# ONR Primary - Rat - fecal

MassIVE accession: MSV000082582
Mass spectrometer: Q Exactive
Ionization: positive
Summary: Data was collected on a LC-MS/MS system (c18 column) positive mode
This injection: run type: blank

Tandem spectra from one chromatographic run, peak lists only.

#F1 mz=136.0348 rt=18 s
Mass | abundance
55.9348 | 4
70.9421 | 5
72.9374 | 10
76.9332 | 19
84.9597 | 34
90.9477 | 14
91.0542 | 4
94.8998 | 5
94.9437 | 9
97.0076 | 5
99.0032 | 20
102.9702 | 4
104.9635 | 9
113.0188 | 48
117.9595 | 16
121.9663 | 9
122.0192 | 100
136.0348 | 31

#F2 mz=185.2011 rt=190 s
Mass | abundance
84.9598 | 99
102.9702 | 18
120.9813 | 6
125.9870 | 5
143.9967 | 21
162.0069 | 13
185.2012 | 100

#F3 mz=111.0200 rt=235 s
Mass | abundance
56.9653 | 5
70.9421 | 21
70.9583 | 10
77.9993 | 12
87.0041 | 100
88.0043 | 74
88.9689 | 5
89.0018 | 17
96.0096 | 6
97.0095 | 44
98.0076 | 6

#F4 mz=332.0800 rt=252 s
Mass | abundance
88.0758 | 22
163.0176 | 5
168.0079 | 31
208.9806 | 14
307.0527 | 4
309.0687 | 100
309.1042 | 4
310.0705 | 5
332.0848 | 13

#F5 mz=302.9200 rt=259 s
Mass | abundance
88.0216 | 100
201.9416 | 15
302.9166 | 29

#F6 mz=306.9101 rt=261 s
Mass | abundance
88.0216 | 100
89.0250 | 12
90.0173 | 30
203.9393 | 11
205.9354 | 9
306.9105 | 36

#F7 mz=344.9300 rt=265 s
Mass | abundance
86.0059 | 15
86.0603 | 6
88.0216 | 100
130.0321 | 91
201.9415 | 46
344.9283 | 82

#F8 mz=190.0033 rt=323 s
Mass | abundance
71.9296 | 6
101.9934 | 6
105.9633 | 15
130.9668 | 12
148.9772 | 60
149.0233 | 37
166.9878 | 100
167.9773 | 11

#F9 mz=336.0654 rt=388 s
Mass | abundance
141.0478 | 26
142.0562 | 8
170.0874 | 65
267.0067 | 8
294.2402 | 100
295.2426 | 44

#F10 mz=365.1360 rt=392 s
Mass | abundance
127.0765 | 4
184.8892 | 9
199.1805 | 73
237.0159 | 11
326.1440 | 5
342.9495 | 4
365.1372 | 100

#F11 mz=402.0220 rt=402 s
Mass | abundance
100.0216 | 26
160.0215 | 7
189.0484 | 10
191.9932 | 22
194.0094 | 14
203.0638 | 36
206.0089 | 18
235.0359 | 100
236.0435 | 23

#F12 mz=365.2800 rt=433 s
Mass | abundance
109.0630 | 6
123.8539 | 5
184.0229 | 5
184.8891 | 40
322.2722 | 9
323.2747 | 100
324.2767 | 13
356.2761 | 7
365.2789 | 40

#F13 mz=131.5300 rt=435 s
Mass | abundance
88.0043 | 100
89.0020 | 24
97.0096 | 46
98.0072 | 12
115.9641 | 24
116.9722 | 4
117.9595 | 5

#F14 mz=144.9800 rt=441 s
Mass | abundance
62.9295 | 19
103.9555 | 12
121.9661 | 100
144.9821 | 6

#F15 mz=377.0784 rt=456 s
Mass | abundance
57.0703 | 85
100.0756 | 7
156.1383 | 18
377.0785 | 100

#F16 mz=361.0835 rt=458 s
Mass | abundance
57.0704 | 39
59.9907 | 18
116.0528 | 79
172.1154 | 100
173.1186 | 5

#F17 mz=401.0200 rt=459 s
Mass | abundance
57.0704 | 32
59.9907 | 12
90.9767 | 4
116.0528 | 62
172.1154 | 100
184.8887 | 11

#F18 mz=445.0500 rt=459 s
Mass | abundance
57.0704 | 40
59.9908 | 9
87.9027 | 4
90.9768 | 18
116.0528 | 63
117.0562 | 5
118.0488 | 8
119.1258 | 5
172.1153 | 100
173.1189 | 25
174.1108 | 16
184.8887 | 5
188.2273 | 5
197.1803 | 5
374.4390 | 6
399.4552 | 5
403.0170 | 6

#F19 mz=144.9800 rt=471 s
Mass | abundance
62.9294 | 18
103.9555 | 12
121.9660 | 100
144.9820 | 5

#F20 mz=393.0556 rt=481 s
Mass | abundance
57.0704 | 24
59.9907 | 12
116.0528 | 50
172.1154 | 58
204.0869 | 7
350.3023 | 10
351.3064 | 100
352.3085 | 17
393.0560 | 5

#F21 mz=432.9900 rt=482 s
Mass | abundance
57.0703 | 55
59.9906 | 24
116.0528 | 100
172.1154 | 100

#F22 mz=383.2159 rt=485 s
Mass | abundance
57.0703 | 33
59.9906 | 23
80.9484 | 4
116.0527 | 77
169.8550 | 5
172.1154 | 100
383.2139 | 9

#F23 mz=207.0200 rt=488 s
Mass | abundance
115.9640 | 100
133.9745 | 34
156.9907 | 5
165.9908 | 8
184.0015 | 12

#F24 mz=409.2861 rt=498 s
Mass | abundance
128.0140 | 28
154.0671 | 4
282.2796 | 32
327.0312 | 5
369.2253 | 5
409.2857 | 100

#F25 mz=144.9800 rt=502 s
Mass | abundance
62.9294 | 19
103.9555 | 13
121.9660 | 100
144.9820 | 6

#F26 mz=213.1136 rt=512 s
Mass | abundance
88.0759 | 22
121.9570 | 24
129.0478 | 7
139.9679 | 7
145.0430 | 24
172.9761 | 7
195.1309 | 13
213.1129 | 100

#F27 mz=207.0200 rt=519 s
Mass | abundance
115.9640 | 100
116.9728 | 4
133.9745 | 33
156.9908 | 6
165.9910 | 8
184.0013 | 10

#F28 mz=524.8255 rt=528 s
Mass | abundance
59.0594 | 4
184.8889 | 100
228.1819 | 6
252.8765 | 65
278.2223 | 7
320.8647 | 36
329.9622 | 6

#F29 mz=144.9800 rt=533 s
Mass | abundance
62.9294 | 20
103.9555 | 13
121.9661 | 100
144.9821 | 6

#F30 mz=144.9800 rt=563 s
Mass | abundance
62.9294 | 18
103.9555 | 13
121.9660 | 100
144.9820 | 6

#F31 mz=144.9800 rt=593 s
Mass | abundance
62.9294 | 18
103.9555 | 12
121.9661 | 100
144.9821 | 5

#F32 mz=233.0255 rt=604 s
Mass | abundance
70.9168 | 5
87.9771 | 39
97.8937 | 5
104.0084 | 100
105.0037 | 12
147.0148 | 13
182.8609 | 6

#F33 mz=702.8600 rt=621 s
Mass | abundance
79.0886 | 6
90.9768 | 57
136.1019 | 6
158.9642 | 70
226.9514 | 100
236.0599 | 6
245.9798 | 6
351.0720 | 6
357.6754 | 7
362.9254 | 12
509.7794 | 7
617.7534 | 7

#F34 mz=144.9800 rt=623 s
Mass | abundance
62.9294 | 18
103.9554 | 14
121.9660 | 100
144.9820 | 5

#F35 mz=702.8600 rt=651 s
Mass | abundance
50.0052 | 5
50.9144 | 5
62.0949 | 4
90.9767 | 58
107.1315 | 5
158.9641 | 61
226.9516 | 100
362.9270 | 9
426.0037 | 7

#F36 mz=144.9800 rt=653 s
Mass | abundance
62.9294 | 18
103.9555 | 13
121.9661 | 100
144.9821 | 5

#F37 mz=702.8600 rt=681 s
Mass | abundance
53.9799 | 6
90.9767 | 61
105.9277 | 7
112.0270 | 6
114.0963 | 7
116.0886 | 7
158.9641 | 70
226.9518 | 100
360.4449 | 10
362.9283 | 9
439.4003 | 9
465.1595 | 10
522.9019 | 8
546.8235 | 8
573.3601 | 10

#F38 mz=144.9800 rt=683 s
Mass | abundance
62.9294 | 19
103.9555 | 14
121.9660 | 100
144.9820 | 6

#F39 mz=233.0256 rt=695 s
Mass | abundance
56.9806 | 4
87.9769 | 49
104.0082 | 100
105.0035 | 7
139.1471 | 5
147.0145 | 12
174.1284 | 5
187.8828 | 5

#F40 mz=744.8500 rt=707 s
Mass | abundance
64.9777 | 56
90.9767 | 7
158.9639 | 6
200.9521 | 100
226.9522 | 6
336.9267 | 22
404.9164 | 5

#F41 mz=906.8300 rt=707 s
Mass | abundance
90.9766 | 41
158.9642 | 56
226.9515 | 100
294.9393 | 5
362.9261 | 14
430.9137 | 9

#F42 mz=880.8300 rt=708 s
Mass | abundance
64.9778 | 38
90.9767 | 12
158.9650 | 5
200.9521 | 100
226.9518 | 13
336.9273 | 22
404.9146 | 4

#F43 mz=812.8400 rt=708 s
Mass | abundance
64.9778 | 49
90.9767 | 10
158.9643 | 9
200.9521 | 100
226.9518 | 7
336.9269 | 23
